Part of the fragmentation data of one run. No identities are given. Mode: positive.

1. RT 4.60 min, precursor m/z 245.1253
120.088		1.00
154.083		0.80
70.069		0.48
98.066		0.24
217.148		0.12
153.075		0.11
103.060		0.11
172.123		0.10
121.092		0.09
155.087		0.06

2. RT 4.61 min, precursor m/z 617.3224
183.161		1.00
155.091		0.68
316.208		0.60
127.094		0.54
70.069		0.42
211.158		0.34
284.158		0.20
120.088		0.17
217.147		0.13
219.148		0.10

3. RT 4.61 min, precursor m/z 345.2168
110.078		1.00
70.069		0.64
229.169		0.56
223.170		0.35
251.167		0.31
178.145		0.21
86.102		0.14
116.078		0.10
230.173		0.08
111.081		0.06

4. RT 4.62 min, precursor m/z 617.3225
183.161		1.00
155.091		0.69
127.094		0.55
316.207		0.53
70.069		0.42
211.158		0.34
284.158		0.22
120.088		0.14
217.148		0.11
219.148		0.11

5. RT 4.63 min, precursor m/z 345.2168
110.078		1.00
70.069		0.63
229.169		0.54
251.167		0.32
223.170		0.31
178.145		0.21
86.102		0.15
116.078		0.10
230.173		0.06
111.081		0.06

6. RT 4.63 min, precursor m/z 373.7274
110.078		1.00
70.069		0.92
223.170		0.52
279.692		0.43
251.167		0.37
116.078		0.19
178.145		0.17
280.193		0.15
86.102		0.14
286.195		0.12

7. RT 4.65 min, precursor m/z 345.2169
110.078		1.00
229.169		0.65
70.069		0.63
251.167		0.40
223.170		0.36
178.145		0.23
86.102		0.13
230.173		0.09
116.078		0.07
111.081		0.07

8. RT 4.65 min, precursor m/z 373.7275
110.078		1.00
70.069		0.93
223.169		0.53
279.692		0.48
251.167		0.37
280.193		0.18
116.078		0.18
178.145		0.18
86.102		0.16
286.195		0.13

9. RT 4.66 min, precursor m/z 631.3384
183.161		1.00
155.091		0.60
330.224		0.48
127.094		0.47
70.069		0.37
211.158		0.35
284.158		0.18
120.088		0.12
217.148		0.11
233.164		0.10

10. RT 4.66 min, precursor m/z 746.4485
286.195		1.00
223.170		0.68
251.166		0.58
211.157		0.49
110.078		0.43
183.161		0.39
287.198		0.14
70.069		0.13
178.145		0.09
252.170		0.08

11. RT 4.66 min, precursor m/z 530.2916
229.170		1.00
127.094		0.54
70.069		0.49
155.091		0.42
120.088		0.14
230.173		0.11
302.170		0.09
86.102		0.06
376.248		0.05
183.161		0.05

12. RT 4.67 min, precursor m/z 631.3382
183.161		1.00
155.091		0.64
127.094		0.49
330.224		0.48
70.069		0.37
211.157		0.33
284.158		0.20
120.088		0.12
217.148		0.12
184.164		0.10

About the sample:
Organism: Burkholderia
MS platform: impact
Preparation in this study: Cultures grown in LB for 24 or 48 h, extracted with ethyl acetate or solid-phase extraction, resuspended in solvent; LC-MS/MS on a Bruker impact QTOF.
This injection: extract: solid-phase extraction; medium: LB; time: 48 h; genotype: hmgA variant; strain: Burkholderia cenocepacia J2315 hmgA variant
Project: Burkholderia trimethoprim LB
